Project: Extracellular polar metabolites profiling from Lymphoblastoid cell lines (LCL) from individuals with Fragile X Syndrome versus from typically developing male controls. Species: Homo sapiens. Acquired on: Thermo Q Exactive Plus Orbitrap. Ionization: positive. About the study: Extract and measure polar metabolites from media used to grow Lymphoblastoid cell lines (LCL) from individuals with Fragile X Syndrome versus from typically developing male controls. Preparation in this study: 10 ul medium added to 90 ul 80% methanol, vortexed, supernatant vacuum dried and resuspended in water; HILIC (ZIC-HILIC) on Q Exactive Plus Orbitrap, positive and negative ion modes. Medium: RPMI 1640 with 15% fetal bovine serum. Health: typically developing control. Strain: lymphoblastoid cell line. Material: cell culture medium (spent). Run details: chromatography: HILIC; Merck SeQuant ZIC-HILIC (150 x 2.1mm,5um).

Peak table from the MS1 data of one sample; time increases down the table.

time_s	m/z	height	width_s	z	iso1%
133	517.330	2.2e5	7	-	-
133	291.116	1.9e5	10	-	-
133	373.061	1.7e5	7	-	-
133	161.042	1.5e5	6	-	-
133	691.186	1.4e5	7	-	-
133	570.355	1.3e5	10	-	-
133	95.040	1.1e5	7	-	-
133	506.359	1.1e5	13	-	-
133	536.370	9.4e4	10	-	-
133	236.149	9.3e4	6	-	-
133	426.357	8.5e4	7	-	-
133	386.274	8.1e4	9	-	-
133	212.118	7.4e4	45	-	-
133	87.044	6.7e4	17	-	-
133	295.211	6.2e4	6	-	-
133	351.249	4.8e4	7	-	-
134	494.141	3.8e5	11	1	31
134	714.262	3.8e5	11	1	43
134	422.174	3.4e5	7	-	-
134	190.126	3.0e5	10	-	-
134	352.132	2.7e5	9	-	-
134	189.069	2.6e5	7	-	-
134	251.185	2.1e5	9	-	-
134	544.337	2.0e5	10	-	-
134	142.032	1.6e5	7	-	-
134	125.000	1.5e5	10	-	-
134	538.387	1.5e5	11	-	-
134	538.163	1.4e5	7	-	-
134	426.269	1.3e5	7	-	-
134	408.194	1.3e5	7	-	-
134	379.069	1.2e5	7	-	-
134	173.165	8.7e4	11	-	-
134	87.027	6.7e4	6	-	-
134	161.040	6.0e4	6	-	-
134	115.075	5.6e4	13	-	-
136	508.376	1.9e5	11	-	-
136	342.248	1.7e5	10	-	-
136	325.221	1.6e5	6	-	-
136	123.081	1.5e5	22	-	-
136	564.358	1.4e5	9	-	-
136	308.114	1.3e5	14	-	-
136	400.341	1.0e5	7	-	-
136	258.279	8.3e4	11	-	-
136	88.078	8.1e4	11	-	-
136	402.269	7.3e4	10	-	-
136	364.232	6.5e4	10	-	-
137	482.360	2.7e5	10	-	-
137	352.233	2.0e5	10	-	-
137	281.195	1.9e5	9	-	-
137	316.265	1.6e5	7	-	-
137	334.295	1.4e5	7	-	-
137	372.259	1.0e5	9	-	-
137	508.339	9.9e4	9	-	-
137	274.274	8.8e4	11	-	-
137	583.254	6.4e4	7	-	-
137	608.384	5.7e4	9	-	-
137	365.207	4.6e4	11	-	-
137	170.118	4.5e4	10	-	-
139	258.242	4.4e5	10	1	18
139	482.323	3.9e5	10	1	34
139	288.253	3.8e5	10	1	20
139	353.047	3.0e5	7	-	-
139	77.281	2.4e5	10	-	-
139	272.258	2.4e5	13	-	-
139	91.054	2.3e5	29	-	-
139	177.102	1.8e5	9	-	-
139	230.248	1.7e5	10	-	-
139	237.169	1.5e5	10	-	-
139	216.196	1.2e5	16	-	-
139	91.052	1.1e5	10	-	-
139	257.128	1.1e5	7	-	-
139	478.328	1.1e5	13	-	-
139	213.160	6.7e4	23	-	-
139	111.081	6.0e4	26	-	-
139	279.137	5.9e4	7	-	-
139	188.128	5.1e4	55	-	-
140	468.308	4.4e5	10	1	22
140	476.306	4.2e5	7	1	27
140	105.111	3.5e5	35	-	-
140	520.332	2.8e5	7	-	-
140	328.233	2.4e5	9	-	-
140	347.082	1.7e5	7	-	-
140	311.205	1.6e5	7	-	-
140	354.184	1.4e5	6	-	-
140	136.076	1.3e5	20	-	-
140	196.133	1.1e5	10	-	-
140	231.149	1.1e5	14	-	-
140	358.243	8.1e4	11	-	-
140	272.106	7.4e4	10	-	-
140	261.105	4.3e4	7	-	-
141	267.180	4.5e5	9	-	-
141	450.321	2.8e5	7	-	-
141	353.091	2.1e5	9	-	-
141	304.248	2.1e5	9	-	-
141	289.248	1.8e5	7	-	-
141	585.270	1.7e5	9	1	31
141	454.329	1.1e5	6	-	-
141	198.185	1.0e5	12	-	-
141	727.398	1.0e5	9	-	-
141	180.175	9.8e4	7	-	-
141	287.081	8.8e4	7	-	-
141	686.230	7.9e4	10	-	-
141	289.162	6.2e4	6	-	-
143	414.299	4.4e5	7	1	30
143	432.310	4.1e5	7	1	29
143	333.144	3.6e5	7	-	-
143	343.295	1.9e5	7	-	-
143	211.144	1.7e5	6	-	-
143	314.217	1.6e5	6	-	-
143	297.190	1.4e5	7	-	-
143	478.197	1.0e5	6	-	-
143	205.097	9.9e4	7	-	-
143	193.143	9.7e4	6	-	-
143	472.303	8.2e4	6	-	-
143	152.107	6.0e4	20	-	-
143	198.112	5.5e4	20	-	-
143	417.376	4.1e4	9	-	-
144	223.154	4.5e5	7	-	-
144	318.227	1.7e5	6	-	-
144	533.325	1.6e5	6	-	-
144	371.227	1.1e5	6	-	-
144	480.277	7.1e4	7	-	-
144	313.175	5.8e4	13	-	-
146	253.164	4.2e5	6	-	-
146	229.154	2.9e5	7	-	-
146	327.201	2.7e5	6	-	-
146	212.164	1.7e5	7	-	-
146	321.101	1.4e5	6	-	-
146	403.425	1.1e5	12	-	-
146	270.191	7.9e4	9	-	-
146	165.113	7.3e4	46	-	-
146	516.299	6.2e4	6	-	-
146	236.128	4.9e4	6	-	-
146	168.077	4.1e4	36	-	-
147	306.263	2.2e5	7	-	-
147	305.157	1.2e5	4	-	-
147	148.039	9.1e4	9	-	-
147	202.144	8.3e4	7	-	-
147	330.263	5.0e4	7	-	-
149	419.228	4.7e5	7	1	22
149	862.277	3.4e5	6	1	43
149	284.197	3.0e5	13	1	14
149	163.075	2.8e5	7	-	-
149	192.159	2.5e5	7	-	-
149	907.335	2.4e5	7	-	-
149	162.091	2.1e5	7	-	-
149	325.121	2.1e5	6	-	-
149	271.165	1.9e5	7	-	-
149	133.086	1.7e5	13	-	-
149	89.060	1.5e5	28	-	-
149	316.248	1.4e5	6	-	-
149	879.304	1.3e5	6	-	-
149	256.175	1.1e5	4	-	-
149	237.148	1.0e5	6	-	-
149	291.133	9.3e4	9	-	-
149	198.149	8.9e4	10	-	-
149	396.152	8.9e4	6	-	-
149	572.143	8.4e4	7	-	-
149	261.130	7.4e4	10	-	-
149	255.159	6.7e4	7	-	-
149	174.112	5.6e4	26	-	-
149	170.154	5.3e4	39	-	-
149	174.149	4.6e4	32	-	-
150	288.217	2.2e5	6	-	-
150	232.108	1.3e5	12	-	-
150	515.169	1.0e5	9	-	-
150	215.978	8.5e4	10	-	-
150	307.086	6.7e4	17	-	-
150	208.097	5.7e4	23	-	-
150	225.123	3.8e4	81	-	-
152	258.079	1.7e5	12	-	-
152	124.041	6.6e4	36	-	-
152	185.128	5.6e4	22	-	-
152	102.067	4.9e4	38	-	-
152	113.090	4.0e4	33	-	-
153	274.201	1.8e5	12	-	-
153	159.092	1.1e5	13	-	-
153	134.063	7.9e4	9	-	-
153	175.090	5.8e4	32	-	-
153	313.118	5.3e4	20	-	-
153	150.066	3.9e4	35	-	-
153	85.040	3.7e4	51	-	-
153	176.093	3.1e4	22	-	-
154	120.102	1.2e5	38	-	-
154	217.104	7.7e4	17	-	-
154	240.180	7.7e4	19	-	-
154	146.117	6.7e4	52	-	-
154	126.091	5.9e4	41	-	-
154	201.196	5.2e4	76	-	-
154	167.118	4.8e4	122	-	-
154	186.124	4.4e4	19	-	-
154	96.056	4.2e4	109	-	-
154	99.067	3.2e4	19	-	-
156	425.137	2.6e5	13	1	22
156	114.105	5.1e4	112	-	-
156	113.082	4.5e4	29	-	-
156	127.098	4.1e4	41	-	-
156	160.097	3.5e4	20	-	-
157	144.048	2.0e5	12	-	-
157	360.362	1.7e5	29	1	31
